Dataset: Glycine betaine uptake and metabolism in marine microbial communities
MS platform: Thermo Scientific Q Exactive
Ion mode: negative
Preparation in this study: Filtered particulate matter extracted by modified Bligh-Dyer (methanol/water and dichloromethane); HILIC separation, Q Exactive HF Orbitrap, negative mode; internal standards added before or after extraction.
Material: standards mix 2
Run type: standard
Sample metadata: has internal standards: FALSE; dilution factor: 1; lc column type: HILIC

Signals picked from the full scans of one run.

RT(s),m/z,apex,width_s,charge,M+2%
336,148.0620,1.1e5,11,-,-
337,133.0510,2.8e5,8,-,-
337,61.0366,1.5e5,11,-,-
339,121.0509,5.9e5,12,-,-
339,147.0668,3.1e5,7,-,-
340,96.9763,1.8e5,22,-,-
341,61.0359,2.4e5,23,-,-
341,227.9038,2.2e5,33,-,-
341,102.0549,1.6e5,10,-,-
342,87.0076,1.5e5,28,-,-
343,61.1145,7.8e5,27,-,-
343,60.8696,7.4e5,17,-,-
343,60.9566,3.3e5,15,-,-
343,101.0418,2.8e5,8,-,-
343,100.7624,2.0e5,22,-,-
343,325.1844,1.2e5,18,-,-
344,60.9673,4.5e5,10,-,-
344,239.1399,1.3e5,19,-,-
344,91.0389,1.3e5,11,-,-
345,123.0271,1.6e5,39,-,-
346,61.0166,9.3e5,11,-,-
346,120.0556,8.9e5,5,-,-
346,121.0509,6.8e5,5,-,-
346,171.0669,6.5e5,5,-,-
346,114.9351,6.5e5,24,-,-
346,130.0401,6.3e5,5,-,-
346,145.0511,5.7e5,5,-,-
346,133.0510,5.5e5,7,-,-
346,157.0511,5.4e5,7,-,-
346,105.0446,5.3e5,5,-,-
346,118.0400,5.3e5,6,-,-
346,131.0353,4.9e5,6,-,-
346,163.0616,4.8e5,5,-,-
346,159.0667,4.7e5,6,-,-
346,186.0779,3.8e5,7,-,-
346,150.0664,3.4e5,6,-,-
346,198.0782,2.9e5,6,-,-
346,188.0929,1.3e5,17,-,-
347,122.9747,4.4e5,81,-,-
348,61.0174,7.2e5,11,-,-
348,306.0582,5.6e5,27,-,-
348,560.8768,1.3e5,14,-,-
349,61.0051,3.0e5,13,-,-
349,101.0041,3.0e5,24,-,-
349,211.9999,9.8e4,9,-,-
350,114.9351,6.3e5,4,-,-
350,92.0242,5.7e5,4,-,-
350,101.0761,2.6e5,10,-,-
350,138.0663,2.4e5,11,-,-
350,111.0553,2.0e5,9,-,-
350,103.0300,1.4e5,6,-,-
351,213.0728,1.6e5,17,-,-
351,360.9984,1.6e5,9,-,-
352,60.8696,5.9e5,13,-,-
352,416.0773,5.1e5,24,-,-
352,205.1594,2.2e5,27,-,-
353,61.0036,2.7e5,15,-,-
353,279.0392,2.3e5,35,-,-
353,487.1326,1.6e5,18,-,-
354,227.9071,2.3e5,35,-,-
354,129.0911,2.0e5,45,-,-
355,372.1053,2.6e5,28,-,-
355,129.0547,1.8e5,18,-,-
356,109.0397,9.7e5,9,-,-
356,82.0399,8.5e5,6,-,-
356,174.0025,3.8e5,33,-,-
356,99.0189,2.5e5,16,-,-
356,107.0241,1.7e5,6,-,-
357,265.0444,3.2e5,24,-,-
357,114.9351,6.7e5,14,-,-
359,173.0100,5.5e5,38,-,-
359,371.0564,1.7e5,24,-,-
360,120.0557,6.5e5,4,-,-
360,105.0446,5.6e5,5,-,-
360,130.0400,5.3e5,3,-,-
360,157.0512,3.8e5,6,-,-
360,96.9590,1.5e5,64,-,-
361,126.9946,2.0e5,32,-,-
363,100.0393,7.2e5,85,-,-
363,79.9561,4.3e5,36,-,-
363,311.1691,1.6e5,71,-,-
364,61.0359,2.6e5,23,-,-
364,71.0126,2.6e5,120,-,-
364,112.0223,2.0e5,32,-,-
364,391.0433,1.0e5,11,-,-
366,61.0029,2.1e5,9,-,-
366,224.9166,1.4e5,19,-,-
367,114.9351,6.9e5,14,-,-
367,60.8696,5.9e5,15,-,-
367,106.9797,3.4e5,37,-,-
367,101.0760,3.2e5,7,-,-
367,101.2849,2.8e5,40,-,-
367,100.7626,2.5e5,13,-,-
367,272.9724,3.1e5,40,-,-
367,88.0028,1.9e5,182,-,-
367,92.0494,1.5e5,36,-,-
369,154.0865,1.9e5,15,-,-
369,125.9897,1.7e5,33,-,-
369,129.0548,1.4e5,32,-,-
369,127.0502,1.3e5,12,-,-
370,61.0173,6.1e5,7,-,-
370,101.0774,1.7e5,6,-,-
370,437.0873,1.5e5,16,-,-
370,239.1398,1.2e5,9,-,-
371,125.9938,4.2e5,42,-,-
371,101.0419,4.0e5,26,-,-
371,111.0553,2.2e5,26,-,-
371,60.9784,2.1e5,26,-,-
371,312.0775,1.5e5,25,-,-
371,96.0080,1.3e5,4,-,-
371,119.0339,1.3e5,11,-,-
371,80.0106,1.1e5,10,-,-
372,319.9883,1.6e5,32,-,-
373,61.0036,3.3e5,19,-,-
373,214.0807,2.0e5,16,-,-
373,136.0395,1.7e5,20,-,-
374,121.0509,9.4e5,5,-,-
374,130.0400,9.0e5,5,-,-
374,133.0509,8.7e5,5,-,-
374,120.0557,8.6e5,4,-,-
374,105.0446,8.4e5,4,-,-
374,131.0353,8.2e5,4,-,-
374,118.0400,8.2e5,6,-,-
374,171.0669,7.7e5,4,-,-
374,157.0511,6.8e5,7,-,-
374,186.0780,6.6e5,7,-,-
374,136.0507,6.4e5,5,-,-
374,147.0668,6.3e5,7,-,-
374,159.0669,6.3e5,7,-,-
374,148.0507,5.8e5,7,-,-
374,150.0664,5.8e5,5,-,-
374,163.0617,5.3e5,5,-,-
374,198.0781,4.6e5,5,-,-
374,175.0619,4.5e5,6,-,-
374,134.0350,3.9e5,7,-,-
374,189.0775,3.8e5,7,-,-
374,122.0348,3.3e5,8,-,-
374,162.0665,2.5e5,7,-,-
374,110.0348,2.4e5,16,-,-
374,96.0556,2.1e5,8,-,-
374,108.0555,2.0e5,10,-,-
374,185.0826,1.7e5,11,-,-
374,138.0188,1.2e5,14,-,-
374,161.0457,1.0e5,7,-,-
378,124.0506,9.9e5,24,-,-
378,100.7625,2.2e5,6,-,-
378,129.0911,1.4e5,39,-,-
379,126.9861,7.7e5,43,-,-
379,239.1402,1.3e5,13,-,-
380,117.0183,9.3e5,124,-,-
381,114.9351,6.6e5,5,-,-
381,100.9697,4.6e5,9,-,-
381,154.0865,1.8e5,12,-,-
381,96.9762,1.1e5,7,-,-
382,560.8763,1.5e5,22,-,-
384,60.8696,5.7e5,7,-,-
384,418.1030,3.7e5,29,-,-
384,100.7626,2.5e5,7,-,-
384,164.0345,1.7e5,34,-,-
387,114.9351,5.6e5,4,-,-
387,101.0417,3.9e5,21,-,-
387,60.9572,2.1e5,8,-,-
387,130.0400,5.5e5,6,-,-
387,60.8696,5.5e5,6,-,-
387,131.0354,3.4e5,5,-,-
387,159.0669,3.3e5,4,-,-
387,175.0619,1.6e5,7,-,-
388,95.0239,1.8e5,35,-,-
389,322.9887,5.1e5,11,-,-
389,65.9972,2.4e5,9,-,-
390,92.0242,7.8e5,7,-,-
390,82.0398,7.0e5,6,-,-
390,324.9868,6.1e5,10,-,-
390,145.0510,5.6e5,7,-,-
390,82.0286,4.1e5,9,-,-
390,99.0190,2.1e5,12,-,-
390,213.0729,1.6e5,17,-,-
390,125.0345,1.3e5,7,-,-
392,114.9351,6.5e5,8,-,-
392,157.0120,2.1e5,26,-,-
392,454.0450,1.5e5,7,-,-
392,178.8474,1.4e5,9,-,-
394,87.0076,1.7e5,46,-,-
396,226.0542,3.4e5,26,-,-
397,132.0557,7.9e5,6,-,-
397,130.0401,4.4e5,5,-,-
397,131.0353,3.8e5,8,-,-
397,171.0670,3.5e5,6,-,-
397,118.0400,3.0e5,9,-,-
397,157.0512,2.8e5,17,-,-
397,100.7625,2.7e5,15,-,-
397,186.0780,2.3e5,9,-,-
397,173.0825,1.9e5,7,-,-
397,147.0667,1.9e5,7,-,-
398,101.0421,4.5e5,28,-,-
398,226.8995,2.1e5,20,-,-
399,329.0496,5.5e5,43,-,-
399,220.7667,1.6e5,7,-,-
399,420.7723,1.6e5,18,-,-
400,61.0041,2.2e5,9,-,-
400,96.0556,1.9e5,7,-,-
402,209.9592,3.0e5,37,-,-
402,228.8973,1.8e5,18,-,-
402,96.9763,1.5e5,20,-,-
402,115.0390,1.4e5,14,-,-
403,392.8197,2.5e5,24,-,-
403,390.8217,1.6e5,25,-,-
403,102.0549,1.4e5,10,-,-
404,114.9352,6.1e5,30,-,-
404,227.9019,2.6e5,59,-,-
404,409.9695,1.4e5,18,-,-
405,220.8939,1.5e5,17,-,-
405,227.2016,1.4e5,51,-,-
406,299.6854,3.9e5,53,-,-
406,181.8416,3.1e5,21,-,-
407,160.8422,4.7e5,19,-,-
407,100.7625,2.5e5,23,-,-
407,358.8738,2.1e5,28,-,-
407,311.1691,1.4e5,7,-,-
408,128.0343,8.8e5,65,-,-
408,99.0077,2.8e5,92,-,-
408,221.8955,2.2e5,21,-,-
409,213.0728,1.8e5,16,-,-
410,305.6796,8.2e5,63,-,-
410,180.8264,5.7e5,38,-,-
410,100.9697,5.5e5,10,-,-
410,207.9612,3.2e5,28,-,-
410,179.8437,2.9e5,44,-,-
410,167.8508,1.6e5,49,-,-
410,407.9713,1.6e5,7,-,-
410,219.8977,1.1e5,15,-,-
410,182.8244,9.9e5,40,-,-
410,103.0301,4.2e5,8,-,-
410,169.8489,2.3e5,29,-,-
410,252.8843,1.5e5,14,-,-
410,223.8935,1.2e5,11,-,-
411,145.0510,8.8e5,8,-,-
411,136.0506,5.5e5,6,-,-
411,81.0446,4.2e5,8,-,-
412,216.8979,1.6e5,14,-,-
413,60.8695,6.1e5,33,-,-
414,184.8224,4.7e5,38,-,-
414,162.8402,2.2e5,22,-,-
416,61.0027,3.1e5,15,-,-
416,158.8442,2.0e5,25,-,-
417,138.0268,2.8e5,42,-,-
417,218.8959,2.4e5,42,-,-
417,61.0085,1.7e5,10,-,-
417,178.8473,1.6e5,12,-,-
418,88.0028,1.3e5,27,-,-
419,307.6777,2.6e5,60,-,-
419,373.0338,2.6e5,39,-,-
419,84.0079,2.2e5,52,-,-
419,82.0286,1.9e5,7,-,-
419,220.7665,1.8e5,9,-,-
420,109.0397,8.1e5,7,-,-
420,91.0290,6.1e5,7,-,-
420,92.0242,4.3e5,4,-,-
420,120.0558,4.1e5,4,-,-
420,134.0350,2.8e5,5,-,-
420,148.0507,2.5e5,5,-,-
420,111.0553,1.8e5,6,-,-
420,356.8759,1.7e5,35,-,-
420,124.0507,1.7e5,17,-,-
421,139.0156,1.9e5,10,-,-
421,92.0494,1.6e5,5,-,-
421,96.9589,1.5e5,9,-,-
423,101.0763,2.3e5,18,-,-
424,103.0302,3.2e5,4,-,-
424,87.0076,1.7e5,20,-,-
425,114.0185,1.4e5,14,-,-
426,304.6805,6.8e5,58,-,-
426,61.0175,5.6e5,8,-,-
426,137.9396,1.2e5,12,-,-
427,65.0134,3.9e5,8,-,-
427,375.0317,2.4e5,48,-,-
427,289.0932,1.5e5,6,-,-
427,208.0612,1.2e5,16,-,-
428,134.0350,2.0e5,5,-,-
429,300.6850,1.8e5,43,-,-
430,102.0548,1.3e5,9,-,-
431,114.9351,5.3e5,25,-,-
433,302.6827,4.9e5,52,-,-
433,215.0740,1.9e5,73,-,-
434,293.1077,3.0e5,30,-,-
435,306.6783,5.2e5,54,-,-
435,308.6764,2.9e5,48,-,-
435,205.1594,1.9e5,43,-,-
435,103.0302,3.1e5,9,-,-
435,214.0805,2.2e5,10,-,-
435,142.0500,1.9e5,32,-,-
435,209.9591,1.5e5,9,-,-
435,92.0494,1.4e5,10,-,-
436,61.0270,3.2e5,8,-,-
437,60.9793,1.6e5,7,-,-
437,61.0096,1.5e5,4,-,-
438,61.0359,3.5e5,11,-,-
438,61.0052,2.0e5,4,-,-
439,132.0558,7.8e5,4,-,-
439,145.0510,4.4e5,9,-,-
439,72.9919,4.2e5,149,-,-
439,92.0243,3.8e5,20,-,-
439,222.7646,3.7e5,56,-,-
439,163.0618,3.5e5,7,-,-
439,224.7627,3.3e5,7,-,-
439,98.0237,3.3e5,112,-,-
439,134.0351,3.0e5,11,-,-
439,220.7667,1.5e5,21,-,-
439,254.8822,1.2e5,4,-,-
441,60.9566,3.1e5,50,-,-
443,61.0173,8.9e5,17,-,-
443,130.0864,1.4e5,5,-,-
444,325.1847,8.9e4,6,-,-
444,60.8696,6.2e5,5,-,-
445,239.1401,1.7e5,8,-,-
446,100.9698,2.4e5,20,-,-
446,213.0728,1.7e5,14,-,-
447,110.0348,6.5e5,17,-,-
447,129.0911,1.7e5,38,-,-
447,101.2850,1.5e5,22,-,-
447,87.0076,1.5e5,18,-,-
447,154.0865,1.1e5,7,-,-
448,61.0267,2.1e5,9,-,-
448,138.0187,1.1e5,8,-,-
449,256.9102,1.3e5,8,-,-
450,71.0127,2.5e5,10,-,-
450,227.8990,2.1e5,39,-,-
450,254.8820,1.3e5,15,-,-
452,91.0290,6.5e5,6,-,-
452,82.0286,3.0e5,8,-,-
452,99.0189,2.1e5,9,-,-
452,150.0665,2.1e5,15,-,-
452,96.9763,1.4e5,20,-,-
452,122.9747,1.3e5,6,-,-
452,258.9080,1.3e5,8,-,-
452,159.0666,9.3e4,7,-,-
453,101.0316,7.8e5,6,-,-
454,107.0352,8.8e5,8,-,-
454,109.0397,8.0e5,8,-,-
454,82.0399,5.6e5,6,-,-
454,132.0558,4.7e5,6,-,-
454,145.0510,4.1e5,6,-,-
454,100.9845,2.1e5,68,-,-
454,133.0510,1.7e5,6,-,-
454,114.9352,4.9e5,24,-,-
454,61.0270,3.2e5,22,-,-
455,115.0390,1.4e5,54,-,-
455,252.8844,1.4e5,17,-,-
456,60.8695,6.8e5,6,-,-
456,188.0925,9.0e4,10,-,-
457,257.7338,3.3e5,7,-,-
457,61.0363,1.8e5,18,-,-
457,74.9926,1.8e5,46,-,-
457,261.7297,1.1e5,6,-,-
458,259.7318,2.7e5,9,-,-
458,227.2016,1.1e5,8,-,-
459,258.7330,2.0e5,9,-,-
459,262.7287,1.5e5,6,-,-
459,157.0116,1.1e5,4,-,-
460,132.0557,7.7e5,4,-,-
460,91.0290,5.1e5,6,-,-
460,96.9686,3.5e5,4,-,-
460,130.0401,2.9e5,6,-,-
460,61.0048,2.5e5,16,-,-
460,134.0351,2.2e5,6,-,-
460,114.0185,1.8e5,31,-,-
460,260.7307,1.6e5,12,-,-
460,213.0729,1.5e5,26,-,-
460,125.8990,1.1e5,24,-,-
461,211.7859,1.9e5,8,-,-
461,96.9590,1.8e5,33,-,-
461,92.0494,1.4e5,28,-,-
461,138.8744,1.2e5,4,-,-
462,215.7813,2.4e5,9,-,-
462,87.0189,1.2e5,8,-,-
462,136.8765,1.0e5,4,-,-
463,213.7837,3.4e5,7,-,-
463,61.0269,2.2e5,7,-,-
463,348.8699,2.0e5,14,-,-
463,178.8146,1.6e5,8,-,-
463,90.9702,1.5e5,34,-,-
464,216.7803,1.8e5,10,-,-
464,214.7829,1.7e5,14,-,-
464,283.1302,3.9e5,19,-,-
464,346.8721,2.3e5,29,-,-
464,100.0029,1.2e5,40,-,-
464,212.7855,9.6e4,5,-,-
465,129.0911,1.5e5,12,-,-
465,103.0300,1.3e5,10,-,-
466,123.9011,2.6e5,23,-,-
466,122.9747,1.9e5,22,-,-
466,348.9979,1.4e5,11,-,-
468,61.0025,3.6e5,30,-,-
468,61.0358,1.8e5,4,-,-
470,215.1286,1.7e5,10,-,-
470,132.8993,1.7e5,52,-,-
470,139.0157,1.5e5,19,-,-
470,96.9763,1.3e5,22,-,-
470,157.0115,7.8e4,6,-,-
471,167.8360,7.9e5,30,-,-
